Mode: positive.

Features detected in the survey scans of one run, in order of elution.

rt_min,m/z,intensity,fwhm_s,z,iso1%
5.64,491.128,2.3e1,3,-,-
5.64,111.987,2.1e1,11,-,-
5.64,112.019,2.1e1,25,-,-
5.65,563.291,4.9e1,3,-,-
5.66,997.321,2.6e1,5,-,-
5.67,115.968,1.7e1,24,-,-
5.67,209.085,1.7e1,5,-,-
5.67,177.060,1.4e1,6,-,-
5.68,128.955,5.7e1,28,-,-
5.68,551.139,2.6e1,4,-,-
5.69,405.128,5.6e1,2,-,-
5.70,569.190,1.8e1,3,-,-
5.72,515.256,6.5e1,3,-,-
5.72,768.309,3.2e1,4,-,-
5.72,821.292,3.0e1,4,-,-
5.73,169.980,1.6e1,6,-,-
5.73,112.962,1.6e1,9,-,-
5.74,285.174,5.0e1,3,-,-
5.74,772.232,4.7e1,4,-,-
5.75,772.221,5.4e1,3,-,-
5.77,213.154,5.6e1,3,-,-
5.77,330.079,4.5e1,5,-,-
5.77,430.002,3.0e1,3,-,-
5.79,707.236,1.3e1,4,-,-
5.80,659.171,3.9e1,3,-,-
5.81,1209.433,4.1e1,5,-,-
5.83,407.178,3.8e1,2,-,-
5.83,745.204,2.3e1,4,-,-
5.83,114.974,1.4e1,4,-,-
5.85,141.963,4.2e1,20,-,-
5.86,227.030,4.4e1,3,-,-
5.86,111.985,1.8e1,8,-,-
5.88,115.969,1.5e1,5,-,-
5.89,233.989,3.0e1,3,-,-
5.89,329.986,6.1e1,4,-,-
5.89,508.168,5.5e1,3,-,-
5.89,472.278,5.2e1,3,-,-
5.89,171.154,1.4e1,5,-,-
5.89,232.985,1.4e1,5,-,-
5.90,121.032,3.0e1,3,-,-
5.91,831.239,5.9e1,4,1,43
5.91,237.960,5.5e1,4,-,-
5.91,493.130,1.3e1,5,-,-
5.92,689.212,5.0e1,7,1,43
5.92,527.163,3.7e1,4,-,-
5.93,323.133,2.5e1,3,-,-
5.93,359.155,1.9e1,5,-,-
5.94,341.143,4.8e1,3,-,-
5.94,111.985,1.8e1,3,-,-
5.95,110.020,1.9e1,11,-,-
5.95,112.962,1.8e1,7,-,-
5.96,186.963,4.4e1,33,-,-
5.96,655.232,1.9e1,2,-,-
5.97,801.231,2.2e1,3,-,-
5.97,741.212,1.7e1,3,-,-
5.98,687.201,5.4e1,4,-,-
5.98,745.210,5.3e1,4,-,-
5.99,743.201,1.6e1,5,-,-
6.02,720.238,1.6e1,3,-,-
6.04,128.956,5.1e1,11,-,-
6.06,599.132,2.3e1,4,-,-
6.06,997.324,2.1e1,3,-,-
6.06,641.190,2.1e1,3,-,-
6.06,169.982,1.8e1,15,-,-
6.07,158.007,2.5e1,11,-,-
6.07,497.145,2.2e1,5,-,-
6.08,765.234,2.0e1,3,-,-
6.09,479.146,2.4e1,5,-,-
6.09,171.997,1.8e1,4,-,-
6.10,527.164,4.6e1,4,-,-
6.10,186.963,4.0e1,14,-,-
6.10,761.199,2.9e1,5,1,76
6.10,130.014,1.4e1,4,-,-
6.11,193.131,1.4e1,3,-,-
6.12,570.351,3.3e1,3,-,-
6.12,393.091,2.5e1,2,-,-
6.12,115.967,1.5e1,5,-,-
6.14,325.111,1.6e1,4,-,-
6.16,211.139,6.2e1,6,-,-
6.16,866.252,1.4e1,4,-,-
6.16,128.955,4.6e1,6,-,-
6.16,865.265,1.8e1,5,-,-
6.18,141.964,3.8e1,6,-,-
6.22,110.020,2.1e1,25,-,-
6.22,479.155,2.4e1,5,-,-
6.22,497.157,2.1e1,3,-,-
6.23,643.174,3.0e1,4,-,-
6.24,115.078,3.5e1,3,-,-
6.25,111.987,2.3e1,12,-,-
6.25,685.187,1.4e1,5,-,-
6.27,102.017,1.5e1,5,-,-
6.28,287.067,2.3e1,5,-,-
6.29,115.971,1.6e1,5,-,-
6.31,128.958,4.6e1,8,-,-
6.31,433.137,1.8e1,4,-,-
6.31,171.998,1.4e1,11,-,-
6.32,179.150,6.2e1,4,-,-
6.32,161.138,3.4e1,3,-,-
6.32,197.158,2.0e1,4,-,-
6.32,463.317,2.5e1,3,-,-
6.32,302.265,2.2e1,3,-,-
6.33,715.306,3.2e1,3,-,-
6.35,457.117,4.5e1,2,-,-
6.38,169.982,1.6e1,6,-,-
6.39,128.955,5.2e1,14,-,-
6.40,979.298,1.7e1,3,-,-
6.41,600.347,5.5e1,3,-,-
6.41,521.283,2.7e1,3,-,-
6.41,575.193,1.6e1,3,-,-
6.41,115.970,1.4e1,4,-,-
6.42,574.187,1.8e1,3,-,-
6.42,401.169,1.5e1,3,-,-
6.43,169.985,1.7e1,4,-,-
6.43,141.963,3.3e1,9,-,-
6.43,195.143,2.1e1,3,-,-
6.44,111.991,1.6e1,7,-,-
6.46,730.224,3.9e1,4,-,-
6.46,154.996,1.5e1,4,-,-
6.47,420.104,3.3e1,4,-,-
6.48,405.125,4.3e1,3,-,-
6.49,731.218,1.7e1,3,-,-
6.50,158.003,3.1e1,3,-,-
6.50,159.970,1.6e1,4,-,-
6.51,154.989,1.4e1,3,-,-
6.53,141.962,3.2e1,6,-,-
6.54,141.967,3.9e1,11,-,-
6.54,115.968,1.8e1,14,-,-
6.54,130.013,1.4e1,20,-,-
6.55,186.960,4.5e1,5,-,-
6.55,133.105,2.1e1,2,-,-
6.56,699.213,1.5e1,4,-,-
6.57,110.022,2.2e1,10,-,-
6.59,169.975,1.5e1,5,-,-
6.60,128.957,5.4e1,7,-,-
6.60,186.963,4.8e1,20,-,-
6.63,764.417,4.7e1,2,-,-
6.63,301.264,3.9e1,5,-,-
6.63,158.013,1.8e1,5,-,-
6.64,800.290,4.9e1,4,1,73
6.64,154.994,1.5e1,4,-,-
6.65,159.973,1.3e1,4,-,-
6.66,226.103,1.9e1,3,-,-
6.68,257.233,1.9e1,5,-,-
6.69,111.983,1.9e1,2,-,-
6.70,481.324,1.9e1,4,-,-
6.71,100.511,1.6e1,12,-,-
6.72,154.990,1.7e1,5,-,-
6.74,128.955,5.5e1,7,-,-
6.74,159.124,1.6e1,3,-,-
6.76,111.985,2.4e1,6,-,-
6.76,141.965,4.7e1,23,-,-
6.77,112.963,1.6e1,4,-,-
6.82,158.006,2.9e1,16,-,-
6.82,128.954,5.8e1,19,-,-
6.82,186.963,4.8e1,10,-,-
6.82,139.991,1.7e1,4,-,-
6.83,791.230,2.2e1,3,-,-
6.83,112.959,1.4e1,8,-,-
6.85,158.010,2.1e1,9,-,-
6.85,110.020,2.0e1,23,-,-
6.87,169.983,2.0e1,23,-,-
6.88,169.977,1.6e1,5,-,-
6.89,156.974,1.6e1,4,-,-
6.89,130.014,1.6e1,11,-,-
6.91,186.962,4.7e1,24,-,-
6.91,154.996,1.6e1,3,-,-
6.92,100.510,1.7e1,19,-,-
6.97,112.019,3.9e1,29,-,-
6.97,285.178,3.8e1,2,-,-
6.98,154.992,1.6e1,4,-,-
6.99,821.236,2.4e1,3,1,54
6.99,869.251,2.3e1,4,-,-
7.00,631.153,4.2e1,4,-,-
7.00,563.285,2.3e1,3,-,-
7.00,601.323,2.3e1,4,-,-
7.00,315.232,1.8e1,3,-,-
7.00,156.974,1.6e1,4,-,-
7.02,558.188,2.0e1,4,-,-
7.03,111.989,2.3e1,5,-,-
7.07,158.006,2.3e1,15,-,-
7.08,330.083,6.1e1,4,-,-
7.08,428.030,2.3e1,3,-,-
7.09,141.966,3.7e1,7,-,-
7.09,139.993,1.6e1,11,-,-
7.09,156.975,1.6e1,4,-,-
7.10,626.089,1.9e1,2,-,-
7.10,910.161,1.7e1,4,-,-
7.10,102.015,1.3e1,6,-,-
7.11,141.962,2.8e1,3,1,18
7.12,159.972,1.4e1,4,-,-
7.15,712.211,3.2e1,4,-,-
7.15,475.347,2.8e1,4,-,-
7.15,139.990,1.6e1,8,-,-
7.16,177.131,6.5e1,4,-,-
7.16,585.426,5.8e1,2,-,-
7.16,374.294,5.5e1,5,-,-
7.16,239.187,3.1e1,3,-,-
7.16,387.156,3.1e1,4,-,-
7.16,167.148,3.0e1,3,-,-
7.16,594.296,2.7e1,4,-,-
7.17,307.096,5.2e1,4,-,-
7.17,1091.520,5.2e1,3,-,-
7.17,171.112,2.4e1,4,-,-
7.17,125.100,1.6e1,3,-,-
7.22,297.229,3.4e1,4,-,-
7.22,158.010,2.1e1,5,-,-
7.22,169.987,2.1e1,7,-,-
7.23,145.933,1.4e1,5,-,-
7.25,661.300,5.2e1,3,-,-
7.26,159.972,1.7e1,10,-,-
7.27,145.936,1.6e1,5,-,-
7.27,241.891,1.5e1,3,-,-
7.28,186.963,5.4e1,8,-,-
7.28,331.091,3.8e1,10,-,-
7.29,130.014,1.5e1,14,-,-
7.30,331.084,3.8e1,8,-,-
7.31,158.010,2.6e1,5,-,-
7.31,135.085,1.5e1,3,-,-
7.41,139.989,2.0e1,3,-,-
7.41,102.018,1.5e1,7,-,-
7.42,141.964,3.7e1,21,-,-
7.42,158.007,2.5e1,9,-,-
7.44,186.963,4.4e1,11,-,-
7.44,100.511,2.3e1,3,-,-
7.45,169.983,1.8e1,7,-,-
7.50,139.993,1.8e1,7,-,-
7.51,110.021,2.3e1,6,-,-
7.52,511.201,1.7e1,3,-,-
7.53,323.089,6.5e1,3,-,-
7.53,279.096,2.0e1,3,-,-
7.53,238.071,3.2e1,4,-,-
7.53,123.118,1.6e1,5,-,-
7.54,128.957,5.1e1,6,-,-
7.55,159.971,1.8e1,9,-,-
7.55,115.968,1.7e1,17,-,-
7.56,525.151,3.5e1,2,-,-
7.58,171.997,1.4e1,6,-,-
7.59,1044.652,5.6e1,3,1,71
7.59,167.149,5.0e1,3,-,-
7.59,267.071,4.4e1,4,-,-
7.59,721.424,4.2e1,4,-,-
7.59,710.411,3.1e1,3,-,-
7.59,426.181,3.0e1,4,-,-
7.59,150.142,2.5e1,3,-,-
7.59,521.321,1.9e1,4,-,-
7.59,1069.607,1.6e1,3,-,-
7.60,1097.575,6.5e1,2,1,110
7.60,135.120,5.8e1,3,-,-
7.60,851.555,5.7e1,2,1,41
7.60,171.106,4.3e1,4,-,-
7.60,376.317,4.0e1,4,-,-
7.60,626.491,2.9e1,3,-,-
7.60,884.503,1.9e1,4,-,-
7.60,107.087,1.7e1,5,-,-
7.60,241.205,1.6e1,3,-,-
7.61,882.498,6.3e1,3,-,-
7.61,362.296,5.5e1,5,1,28
7.61,133.105,5.2e1,5,-,-
7.61,482.319,4.4e1,3,-,-
7.61,885.494,1.9e1,4,-,-
7.62,612.302,3.7e1,3,1,49
7.62,593.270,2.7e1,4,-,-
7.63,147.126,3.9e1,4,-,-
7.64,145.936,1.5e1,3,-,-
7.65,111.988,2.4e1,4,-,-
7.65,172.001,1.4e1,3,-,-
7.66,158.009,2.0e1,4,-,-
7.66,139.989,1.4e1,4,-,-
7.67,112.965,1.4e1,10,-,-
7.69,121.106,3.2e1,4,-,-
7.69,750.314,5.5e1,3,-,-
7.69,133.105,4.7e1,4,-,-
7.69,267.120,3.4e1,4,-,-
7.69,310.102,2.9e1,4,-,-
7.69,720.358,1.6e1,3,-,-
7.69,141.095,1.6e1,3,-,-
7.70,137.136,6.3e1,4,-,-
7.70,135.120,5.5e1,3,-,-
7.70,273.090,4.4e1,3,-,-
7.70,105.074,3.1e1,2,-,-
7.70,123.085,2.1e1,3,-,-
7.70,277.095,1.9e1,4,-,-
7.70,272.098,1.8e1,4,-,-
7.70,107.088,1.6e1,2,-,-
7.71,536.163,2.7e1,3,-,-
7.75,110.020,2.7e1,11,-,-
7.75,158.007,2.2e1,10,-,-
7.76,130.010,1.5e1,4,-,-
7.78,141.964,4.1e1,13,-,-
7.80,114.974,1.3e1,6,-,-
7.81,128.955,5.7e1,14,-,-
7.81,111.985,3.3e1,3,-,-
7.81,115.967,1.9e1,13,-,-
7.81,159.973,1.5e1,5,-,-
7.83,171.999,1.5e1,7,-,-
7.84,293.215,2.0e1,4,-,-
7.85,257.108,2.6e1,3,-,-
7.86,100.511,1.7e1,19,-,-
7.86,172.003,1.4e1,3,-,-
7.87,186.962,5.1e1,10,-,-
7.89,154.996,2.0e1,5,-,-
7.89,159.972,1.5e1,5,-,-
7.90,186.965,5.2e1,7,-,-
7.90,552.339,3.2e1,5,-,-
7.90,171.997,1.5e1,10,-,-
7.91,524.268,2.8e1,4,-,-
7.92,617.236,2.9e1,3,-,-
7.93,680.274,6.3e1,4,1,35
7.93,576.212,3.9e1,3,-,-
7.94,682.283,4.3e1,4,1,51
7.94,258.240,3.3e1,5,-,-
7.94,506.293,2.6e1,5,-,-
7.94,1187.672,1.9e1,4,-,-
7.94,620.234,1.9e1,5,-,-
7.95,623.286,3.2e1,5,-,-
7.96,1222.576,4.1e1,3,1,105
7.96,1186.707,3.1e1,3,-,-
7.96,616.373,2.7e1,3,-,-
7.96,445.303,2.1e1,5,-,-
7.96,302.116,1.4e1,4,-,-
7.96,523.294,1.4e1,5,-,-
7.97,566.314,4.2e1,4,-,-
7.97,514.294,3.4e1,4,-,-
7.97,110.020,2.3e1,8,-,-
7.97,231.057,2.3e1,5,-,-
7.97,642.258,1.7e1,4,-,-
7.97,312.626,1.4e1,3,-,-
7.97,565.310,5.9e1,4,-,-
7.97,637.236,4.0e1,3,-,-
7.97,605.305,3.5e1,3,-,-
7.97,583.320,3.5e1,4,-,-
7.97,273.228,2.8e1,6,-,-
7.97,169.986,2.0e1,11,-,-
7.97,317.255,1.6e1,3,-,-
8.02,158.008,2.1e1,14,-,-
8.03,241.887,1.4e1,7,-,-
8.04,159.977,2.0e1,4,-,-
8.05,139.990,1.7e1,4,-,-
8.07,679.272,3.2e1,4,-,-
8.08,602.368,2.6e1,3,-,-
8.08,567.315,2.6e1,4,-,-
8.08,283.249,2.5e1,4,-,-
8.08,302.260,1.8e1,4,-,-
8.08,557.175,3.8e1,3,-,-
8.08,130.010,1.4e1,7,-,-
8.09,130.014,1.5e1,5,-,-
8.10,299.244,2.6e1,3,-,-
8.10,100.510,1.9e1,15,-,-
8.10,159.973,1.5e1,5,-,-
8.13,154.994,1.8e1,7,-,-
8.15,149.027,3.0e1,3,-,-
8.15,139.995,1.6e1,7,-,-
8.16,112.963,1.8e1,6,-,-
8.16,159.969,1.4e1,5,-,-
8.18,111.524,1.6e1,10,-,-
8.19,172.000,1.4e1,2,-,-
8.20,156.973,1.6e1,6,-,-
8.21,182.979,2.2e1,5,-,-
8.21,115.968,2.0e1,11,1,10
8.23,159.971,1.6e1,10,-,-
8.24,111.984,2.8e1,16,-,-
8.24,186.962,5.1e1,14,-,-
8.25,100.511,1.6e1,3,-,-
8.29,141.964,4.1e1,14,-,-
8.29,241.889,1.7e1,3,-,-
8.29,115.970,1.5e1,3,-,-
8.30,102.016,1.5e1,3,-,-
8.31,228.201,6.4e1,7,-,-
8.32,114.972,1.6e1,4,-,-
8.34,112.018,5.3e1,76,-,-
8.35,186.962,4.7e1,11,-,-
8.37,228.204,3.6e1,4,-,-
8.38,115.969,2.1e1,5,-,-
8.39,110.020,2.7e1,12,-,-
8.41,111.989,1.9e1,5,-,-
8.42,155.113,1.9e1,4,-,-
8.42,159.967,1.4e1,10,-,-
8.42,111.525,1.4e1,11,-,-
8.43,109.103,1.4e1,3,-,-
8.44,139.990,1.9e1,3,-,-
8.45,111.985,2.9e1,4,-,-
8.45,154.994,1.6e1,5,-,-
8.46,547.300,3.0e1,4,-,-
8.46,100.510,1.8e1,22,-,-
8.46,299.240,1.9e1,3,-,-
8.50,111.521,1.7e1,22,-,-
8.51,111.988,2.4e1,7,-,-
8.53,265.109,4.5e1,3,-,-
8.56,128.956,5.8e1,44,-,-
8.56,139.992,1.9e1,6,-,-
8.57,110.021,2.6e1,17,-,-
8.59,497.310,1.9e1,3,-,-
8.59,115.967,1.9e1,12,-,-
8.62,154.997,1.9e1,8,-,-
8.63,387.181,3.1e1,4,-,-
8.64,112.960,1.5e1,8,-,-
8.67,111.984,1.9e1,8,-,-
8.68,265.108,4.5e1,5,-,-
8.68,171.996,1.5e1,6,-,-
8.68,113.063,2.7e1,4,-,-
